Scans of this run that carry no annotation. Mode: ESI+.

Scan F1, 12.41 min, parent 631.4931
'155.143': 6
'327.252': 10
'328.259': 5
'349.236': 7
'437.356': 6
'459.343': 5
'493.424': 10
'494.435': 3
'515.414': 3
'631.489': 100

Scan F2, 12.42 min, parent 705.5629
'293.209': 8
'323.255': 6
'383.316': 6
'384.331': 4
'409.331': 5
'411.343': 5
'449.326': 9
'617.511': 6
'703.548': 54
'705.563': 100

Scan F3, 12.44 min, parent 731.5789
'319.224': 8
'321.242': 7
'409.332': 4
'411.347': 4
'447.306': 4
'449.327': 6
'613.476': 3
'643.522': 5
'729.566': 100
'731.579': 86

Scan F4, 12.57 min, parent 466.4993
'116.055': 5
'172.115': 10
'242.244': 6
'464.483': 5
'466.497': 100

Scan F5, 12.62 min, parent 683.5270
'109.102': 4
'383.317': 9
'403.278': 4
'407.314': 4
'433.334': 6
'545.458': 6
'573.495': 4
'617.513': 20
'618.513': 5
'683.522': 100

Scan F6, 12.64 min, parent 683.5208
'95.089': 5
'383.319': 8
'385.328': 4
'405.299': 7
'433.328': 6
'567.441': 4
'617.506': 21
'618.514': 10
'681.575': 4
'683.522': 100

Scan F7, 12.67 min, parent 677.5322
'421.294': 8
'523.472': 13
'524.480': 8
'545.454': 13
'546.451': 7
'551.500': 6
'573.486': 12
'574.488': 6
'675.515': 23
'677.534': 100

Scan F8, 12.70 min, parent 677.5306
'155.066': 8
'327.253': 8
'405.303': 9
'421.294': 8
'523.472': 13
'545.458': 12
'551.504': 8
'573.485': 17
'675.516': 37
'677.532': 100

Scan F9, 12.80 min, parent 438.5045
'438.504': 100

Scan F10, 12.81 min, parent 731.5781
'293.209': 4
'321.241': 12
'411.342': 4
'453.363': 2
'475.338': 7
'476.351': 2
'615.498': 4
'616.496': 2
'729.559': 8
'731.579': 100

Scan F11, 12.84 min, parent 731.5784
'293.211': 4
'321.241': 8
'322.244': 2
'411.349': 4
'475.347': 4
'503.375': 3
'615.500': 5
'616.499': 2
'729.558': 5
'731.580': 100

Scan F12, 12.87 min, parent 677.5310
'127.037': 3
'184.075': 7
'355.285': 13
'421.288': 11
'551.508': 19
'552.510': 8
'573.488': 10
'574.484': 5
'577.521': 4
'677.536': 100

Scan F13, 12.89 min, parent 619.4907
'355.283': 9
'369.304': 8
'393.967': 6
'477.986': 10
'509.458': 14
'510.464': 6
'531.436': 7
'540.006': 35
'558.016': 10
'619.491': 100

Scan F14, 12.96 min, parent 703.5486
'181.086': 21
'184.073': 7
'421.290': 5
'447.312': 12
'475.341': 7
'578.524': 6
'701.526': 7
'703.548': 100

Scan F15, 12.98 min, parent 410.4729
'410.472': 100

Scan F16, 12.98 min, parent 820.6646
'757.599': 1
'820.665': 100

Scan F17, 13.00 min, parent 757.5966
'319.225': 7
'320.229': 3
'321.240': 9
'437.362': 3
'475.338': 3
'501.349': 2
'585.454': 3
'621.484': 3
'755.575': 4
'757.594': 100

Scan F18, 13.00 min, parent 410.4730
'410.473': 100

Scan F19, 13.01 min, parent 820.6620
'820.473': 1
'820.664': 100

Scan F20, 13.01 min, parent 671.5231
'337.272': 7
'369.297': 9
'391.280': 5
'407.314': 7
'408.322': 7
'561.480': 6
'583.473': 5
'605.510': 15
'606.509': 5
'671.523': 100

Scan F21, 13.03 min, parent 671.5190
'337.277': 9
'369.308': 6
'407.318': 15
'561.485': 8
'584.469': 7
'603.499': 7
'605.516': 21
'671.522': 100

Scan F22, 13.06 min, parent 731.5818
'321.240': 12
'322.244': 3
'323.258': 3
'411.348': 9
'412.353': 3
'475.338': 3
'615.499': 4
'616.503': 3
'729.564': 6
'731.579': 100

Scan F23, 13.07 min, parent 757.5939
'164.008': 7
'319.223': 6
'321.241': 8
'599.504': 5
'621.487': 7
'641.512': 4
'713.382': 8
'719.465': 4
'755.576': 6
'757.595': 100

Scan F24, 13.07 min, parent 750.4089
'693.354': 2
'709.381': 100
'710.385': 46
'711.379': 51
'712.383': 18
'713.388': 3

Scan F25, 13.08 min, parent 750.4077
'709.381': 100
'710.384': 45
'711.381': 54
'712.382': 17
'713.386': 2

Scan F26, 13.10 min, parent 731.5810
'164.011': 4
'184.072': 6
'321.240': 12
'411.351': 9
'412.351': 4
'447.309': 5
'615.497': 3
'643.532': 6
'729.562': 8
'731.579': 100

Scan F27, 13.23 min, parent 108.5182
'57.939': 13
'72.940': 17
'87.006': 33
'90.949': 49
'96.011': 28
'97.010': 17
'99.949': 100
'100.943': 14
'101.949': 10
'106.015': 8

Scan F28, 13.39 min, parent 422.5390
'98.979': 17
'112.993': 18
'131.003': 67
'149.013': 100
'150.024': 13
'167.024': 40
'339.193': 12
'355.191': 14
'375.218': 14
'393.977': 12

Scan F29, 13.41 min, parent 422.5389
'56.970': 12
'131.002': 100
'149.012': 100
'164.986': 17
'167.025': 45
'252.909': 12
'355.196': 15
'357.205': 22
'375.220': 31
'393.972': 19

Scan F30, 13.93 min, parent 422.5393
'131.000': 100
'149.021': 68
'150.026': 27
'167.024': 30
'355.196': 40
'357.212': 24

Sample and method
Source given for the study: food metagenome
Instrument: maXis
Material: Cream_heavy_fluid
Extract: ethanol
Method: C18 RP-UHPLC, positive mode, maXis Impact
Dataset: GFOP - Food - Plate8 normalLQ
